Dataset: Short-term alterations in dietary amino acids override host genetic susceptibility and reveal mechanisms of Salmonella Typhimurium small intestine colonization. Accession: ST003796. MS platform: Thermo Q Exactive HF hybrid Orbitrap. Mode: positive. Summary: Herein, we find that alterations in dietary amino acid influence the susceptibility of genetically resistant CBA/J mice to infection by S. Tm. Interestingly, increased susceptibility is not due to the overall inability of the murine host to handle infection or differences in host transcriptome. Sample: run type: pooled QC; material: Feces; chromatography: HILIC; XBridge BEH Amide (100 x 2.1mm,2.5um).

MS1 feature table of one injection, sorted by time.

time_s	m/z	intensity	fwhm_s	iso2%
256	549.3202	1.4e6	14	-
256	137.0458	3.6e6	1	-
256	148.0427	1.5e6	4	-
257	316.2229	1.0e6	8	-
257	467.2498	5.3e5	6	-
257	265.1545	2.6e6	6	-
257	141.0339	2.2e6	2	-
257	533.2720	8.4e5	8	-
257	507.2733	4.0e5	6	-
258	90.0917	1.2e6	7	-
258	295.1651	2.0e6	7	-
259	141.0339	3.1e6	1	-
259	160.1332	2.9e6	2	-
259	328.2228	1.8e6	13	-
260	500.1664	1.6e6	5	-
260	630.3817	4.1e5	10	-
260	548.2959	6.0e5	8	-
260	74.0964	3.6e6	2	-
260	148.0427	1.9e6	5	-
261	273.0760	1.9e6	7	-
261	537.1686	1.6e6	6	4
261	313.1252	5.9e5	5	-
261	447.0919	5.4e5	7	-
261	127.1229	1.6e6	3	-
261	431.2862	4.6e5	6	-
261	541.1567	1.2e6	5	-
262	127.1230	1.7e6	4	-
262	291.0698	1.6e6	8	-
262	295.0580	5.8e5	8	-
262	287.1461	1.8e6	5	-
262	74.0964	3.6e6	2	-
262	84.0812	8.8e5	6	-
263	559.1505	4.9e5	6	-
263	148.0427	1.1e6	2	-
264	332.1243	1.6e6	5	-
264	219.1816	4.2e5	5	-
266	134.1176	6.8e5	6	-
266	74.0964	3.5e6	2	-
266	120.1019	2.3e6	6	-
267	152.0568	1.6e6	1	-
267	361.2555	5.8e5	6	-
267	336.1915	5.7e5	7	-
269	74.0964	3.5e6	2	-
269	173.1398	6.0e5	7	-
269	148.0427	1.6e6	9	-
269	498.2813	4.7e5	6	-
269	138.0550	2.9e6	2	-
270	327.1521	8.7e5	3	61
270	314.0915	7.4e5	4	-
271	150.0775	4.6e5	6	-
271	116.0817	1.0e6	2	-
271	302.1497	8.1e5	5	-
271	102.0914	5.3e5	5	-
271	192.0880	1.0e6	8	-
272	528.2989	1.0e6	7	-
272	568.2911	9.7e5	7	-
272	285.0753	7.9e5	5	-
272	116.0817	9.3e5	4	-
272	385.1602	7.4e5	5	-
272	475.1345	4.1e5	4	-
272	153.0537	6.7e5	3	-
273	135.0301	5.9e5	7	-
273	246.1335	5.1e5	13	-
274	188.0917	4.1e5	6	-
274	713.0663	1.1e6	8	-
274	362.2169	1.4e6	7	-
274	255.0648	2.0e6	7	-
274	717.0604	5.4e5	8	-
275	709.0722	5.4e5	7	-
275	532.2936	1.4e6	10	-
275	182.0812	1.6e6	2	-
275	715.0633	9.0e5	8	-
275	711.0692	8.9e5	8	-
276	130.0499	8.3e5	6	-
276	375.1871	1.5e6	6	-
276	190.0710	1.3e6	6	-
276	700.3856	7.2e5	7	-
277	549.3201	1.9e6	8	-
277	597.2870	1.4e6	9	8
278	74.0964	3.7e6	12	-
278	249.1266	8.0e5	6	-
278	111.0552	7.7e5	23	-
278	349.1503	5.1e5	4	-
278	360.2012	4.1e5	7	-
279	407.2385	6.5e5	9	-
280	212.1029	7.0e5	8	-
280	476.1549	4.4e5	3	-
280	326.2071	8.1e5	16	-
280	346.1606	6.6e5	6	-
280	154.0975	4.8e5	8	-
280	74.0964	3.4e6	1	-
281	670.3792	5.1e5	6	-
281	202.1073	4.5e5	8	-
283	146.0924	2.2e6	1	-
283	263.1389	1.8e6	6	-
284	664.3999	5.4e5	6	8
284	205.0972	2.3e6	1	-
285	188.0706	2.2e6	1	-
285	642.4180	2.4e6	7	-
285	278.1709	5.6e5	4	-
286	290.1595	4.1e5	5	-
286	215.1026	1.7e6	5	-
286	255.0949	1.2e6	5	-
286	332.2177	2.2e6	6	-
286	233.1131	1.3e6	5	-
286	441.3724	5.0e5	5	-
287	913.5147	2.7e6	6	17
287	437.2028	1.7e6	4	-
287	366.2021	5.2e5	8	-
287	147.0957	7.2e5	5	-
288	167.0896	2.2e6	1	-
288	159.0917	1.6e6	2	-
288	935.4965	5.5e5	8	-
288	398.1919	8.3e5	4	-
288	463.2580	6.3e5	7	-
289	550.3232	2.2e6	6	6
289	157.0760	1.3e6	7	-
289	334.1797	6.1e5	5	-
289	405.2165	5.0e5	6	-
289	281.0986	5.0e5	5	-
289	748.4232	4.2e5	6	-
289	295.1651	3.1e6	6	-
289	121.0841	2.8e6	1	-
290	130.0650	4.9e5	6	-
290	302.2072	2.6e6	9	-
290	159.0917	2.6e6	6	-
290	128.1309	2.5e6	2	-
290	506.2964	6.8e5	8	-
291	373.2442	2.0e6	12	-
291	782.9106	4.3e5	8	-
291	221.0919	4.1e5	7	-
291	74.0964	2.9e6	3	-
291	492.2812	9.3e5	5	-
291	170.0600	4.4e5	6	-
291	146.0600	2.1e6	6	-
291	484.3126	1.7e6	6	-
291	412.2054	1.5e6	5	-
291	209.1193	1.0e6	6	-
291	91.0544	9.8e5	3	-
291	132.0807	9.3e5	4	-
291	495.2809	7.6e5	7	-
291	192.0927	6.8e5	6	-
291	324.1890	5.0e5	9	-
291	118.0650	2.7e6	5	-
291	288.1915	2.5e6	5	-
291	144.0808	1.2e6	7	-
291	562.2504	7.2e5	4	-
291	314.2071	5.7e5	13	-
291	303.2105	4.3e5	8	-
292	358.1605	9.3e5	5	-
292	477.2705	4.4e5	13	-
292	218.0924	4.1e5	7	-
292	359.2285	1.7e6	11	-
292	149.0597	1.6e6	3	-
292	310.1734	9.3e5	5	-
292	206.0946	5.5e5	7	-
292	530.2970	4.1e5	18	-
292	399.2599	1.0e6	8	-
292	242.1861	6.1e5	6	-
292	431.1922	5.8e5	5	-
292	485.3162	4.6e5	5	-
292	563.3181	4.4e5	6	-
292	289.1948	4.2e5	5	-
292	374.2283	4.2e5	6	-
292	380.1424	4.9e5	5	-
293	131.0491	2.2e6	4	-
293	165.5454	5.0e5	6	-
293	107.0491	1.2e6	6	-
293	360.1913	5.8e5	45	-
293	215.1390	5.7e5	8	-
293	421.2432	5.3e5	5	-
293	166.6297	5.0e5	7	-
293	227.0790	2.0e6	6	-
293	149.0597	1.7e6	4	-
293	366.1656	6.6e5	5	-
293	617.2713	6.5e5	4	-
293	129.1342	5.7e5	3	-
293	405.1766	4.4e5	4	-
293	219.0875	4.0e5	3	-
293	612.3708	4.0e5	5	-
293	387.2598	1.5e6	6	-
293	565.1549	1.3e6	6	-
293	523.2394	5.5e5	5	-
294	74.0964	2.9e6	1	-
294	127.1246	1.2e6	6	-
294	392.1812	9.0e5	6	-
294	186.0873	4.7e5	6	-
294	121.0777	4.5e5	6	-
294	146.1175	1.4e6	3	-
294	145.1335	9.4e5	7	-
295	173.1302	1.5e6	5	-
295	91.0545	1.1e6	4	-
295	239.1364	8.7e5	5	-
295	122.0874	4.4e5	6	-
295	118.0650	2.1e6	2	-
295	524.2535	1.9e6	5	6
295	630.3815	7.4e5	5	-
295	92.0372	7.1e5	67	-
295	546.2355	7.1e5	4	-
295	543.3498	4.4e5	8	-
295	74.0964	3.5e6	3	-
295	429.2705	3.3e6	10	-
295	607.3810	1.1e6	7	-
295	587.1368	7.3e5	7	-
295	235.1188	3.5e6	9	-
295	146.1175	2.1e6	1	-
295	120.0837	5.6e5	2	-
296	173.1302	1.1e6	1	-
296	514.3234	9.0e5	9	-
296	395.2262	5.2e5	12	-
297	166.0829	7.3e5	1	-
297	162.0760	5.1e5	7	-
297	451.2523	1.1e6	9	-
298	256.1766	1.3e6	7	-
298	789.4497	7.8e5	6	-
298	430.2739	7.5e5	11	-
298	428.2041	6.4e5	6	-
298	232.1291	8.3e5	5	-
298	867.4238	4.4e5	6	17
298	189.0739	4.1e5	3	-
299	417.2703	4.4e5	7	-
299	320.1636	6.2e5	8	-
300	385.2441	7.8e5	9	-
300	679.3829	4.5e5	8	-
300	369.1765	4.4e5	6	-
301	164.1281	1.2e6	7	-
301	500.2711	8.5e5	4	-
301	358.1969	7.0e5	9	-
301	444.2813	4.1e5	6	-
301	133.0989	1.1e6	6	-
301	513.2375	8.4e5	4	-
301	294.1057	6.1e5	5	-
301	647.3929	5.9e5	7	-
301	532.2935	4.8e5	9	-
301	74.0964	2.1e6	2	-
301	470.2970	9.3e5	7	-
301	132.4872	6.0e5	6	-
301	272.1238	5.9e5	6	-
301	131.7181	5.8e5	6	-
301	534.2956	5.7e5	5	-
302	285.1206	7.5e5	6	-
302	123.0551	5.2e5	6	-
302	141.0658	1.5e6	6	-
302	456.2812	6.9e5	9	-
302	403.2184	1.4e6	5	-
302	794.4822	7.9e5	5	-
302	685.3697	4.0e5	5	-
302	663.3879	1.5e6	6	-
302	264.1421	1.1e6	7	-
302	282.1526	5.4e5	4	-
302	176.0917	4.8e5	6	-
303	549.3200	1.9e6	7	-
303	302.1497	1.7e6	6	-
303	249.1266	3.1e6	3	6
303	281.1494	3.0e6	4	-
303	157.1084	8.2e5	6	-
303	578.2967	4.3e5	3	-
304	346.2334	6.0e5	10	-
304	650.3841	8.5e5	5	-
304	443.1156	6.4e5	5	-
304	381.2104	6.4e5	7	-
305	392.2023	1.5e6	5	-
305	553.3341	5.9e5	8	-
305	421.1336	5.8e5	6	-
305	266.0745	5.0e5	5	-
305	305.1452	4.3e5	5	-
305	283.0898	2.1e6	5	-
305	112.0504	2.1e6	6	-
305	244.0927	2.0e6	7	-
305	600.2912	5.7e5	20	-
305	172.1080	1.8e6	2	-
305	543.1906	4.2e5	4	-
306	261.1080	2.4e6	6	-
306	148.0604	5.9e5	6	-
307	366.2020	5.7e5	7	-
307	391.2008	4.3e5	6	-
307	565.1756	2.0e6	6	5
307	587.1578	1.7e6	5	6
307	172.1080	2.2e6	4	-
307	713.4550	2.1e6	5	8
307	433.1338	8.3e5	6	-
307	447.0918	6.0e5	6	-
307	678.4179	4.6e5	15	-
308	74.0964	3.4e6	23	-
308	255.1586	5.3e5	7	-
309	725.3341	4.2e5	4	-
309	587.1373	4.7e5	6	-
310	166.0863	2.6e6	5	-
311	531.3097	1.1e6	6	-
311	259.1287	5.7e5	5	-
312	513.2991	7.6e5	5	-
312	544.3113	4.2e5	7	-
312	384.1762	4.0e5	5	-
312	145.1084	1.5e6	4	-
312	313.1213	1.2e6	4	-
312	581.2748	6.4e5	5	-
312	116.0705	6.1e5	20	-
312	727.8428	5.9e5	4	-
312	399.2599	5.8e5	7	-
312	227.1025	5.2e5	33	-
312	365.1915	6.2e5	7	-
313	305.0766	1.6e6	5	-
313	204.0325	8.0e5	6	5
313	584.2546	4.2e5	5	-
314	965.5069	8.2e5	10	-
314	288.1915	1.4e6	7	-
314	635.3812	9.3e5	4	-
314	100.0758	7.2e5	5	-
314	464.2501	4.3e5	7	-
314	215.1390	2.0e6	1	-
315	118.0861	3.5e6	2	-
316	679.3826	6.5e5	8	-
316	325.1391	1.2e6	5	-
317	345.2129	2.0e6	8	-
317	183.0798	8.5e5	5	-
317	516.2283	6.0e5	5	-
317	294.1810	4.3e5	5	-
317	367.1948	5.7e5	9	-
317	841.4808	4.5e5	10	-
317	360.2124	4.1e5	5	-
317	461.2423	9.8e5	6	-
317	800.4867	5.2e5	5	-
318	609.2504	9.9e5	5	8
318	426.1800	7.0e5	6	-
318	374.2282	4.1e5	8	-
318	230.1579	9.9e5	16	-
318	575.3181	4.8e5	5	-
318	347.0945	6.0e5	5	-
318	251.1363	4.0e5	6	-
318	276.1340	8.6e5	8	-
318	517.2766	8.1e5	4	-
318	456.2070	6.1e5	4	-
319	133.0988	6.1e5	5	-
319	358.1968	5.6e5	9	-
319	445.2652	5.4e5	4	-
319	381.2104	5.2e5	4	-
319	87.1001	3.4e6	3	-
319	359.2284	2.6e6	4	-
319	237.1232	2.1e6	4	-
319	330.2020	6.0e5	14	-
319	435.1468	5.5e5	5	-
320	300.1915	9.1e5	11	-
320	587.2799	4.7e5	5	-
320	565.2975	9.2e5	5	-
320	644.3933	8.8e5	4	-
320	318.2020	8.6e5	9	-
320	320.1637	6.4e5	5	-
320	614.3865	6.1e5	5	-
320	389.2390	6.0e5	9	-
320	306.0805	5.0e5	6	-
320	134.1060	6.5e5	6	-
320	431.2859	4.3e5	5	-
320	447.2022	4.3e5	1	-
321	284.0986	2.0e6	5	-
321	131.1179	1.0e6	5	-
321	416.2287	6.2e5	7	-
321	556.2761	6.1e5	4	-
321	566.1581	5.0e5	5	-
321	403.2547	2.7e6	5	3
321	132.1052	9.3e5	3	-
321	132.0995	1.2e6	1	-
321	225.1208	1.2e6	4	-
321	158.1175	1.2e6	6	-
321	425.2365	8.6e5	4	-
321	227.1388	8.1e5	6	-
321	210.0372	5.5e5	4	-
321	373.2441	5.2e5	4	-
321	176.1281	4.2e5	4	-
322	332.2176	5.4e5	8	-
322	152.0566	9.3e5	6	-
322	959.5201	6.2e5	4	22
322	601.2967	5.0e5	9	-
322	416.2500	8.4e5	3	-
322	269.0741	5.8e5	3	-
322	264.1440	5.5e5	5	-
322	404.1523	4.6e5	3	-
322	378.1867	4.1e5	3	-
323	274.1758	8.8e5	4	-
323	228.1706	6.7e5	5	-
323	276.1440	4.6e5	4	-
323	288.1916	2.1e6	3	-
323	202.1185	1.1e6	9	-
323	281.1494	1.1e6	3	-
323	599.3161	9.9e5	3	7
323	310.1734	5.4e5	3	-
324	312.1914	5.5e5	11	-
324	84.9117	9.2e5	5	-
324	615.2899	1.7e6	2	4
324	326.1474	1.2e6	2	6
324	312.1318	7.6e5	1	-
324	441.2107	6.3e5	2	-
324	241.0948	7.7e5	2	6
324	383.1687	4.1e5	1	-
325	74.0964	2.9e6	1	-
325	260.0530	6.0e5	8	-
326	122.9244	6.8e5	1	-
326	74.0964	3.0e6	2	-
327	122.9244	2.0e6	1	-
327	248.1492	1.0e6	5	-
328	206.8859	1.3e6	2	-
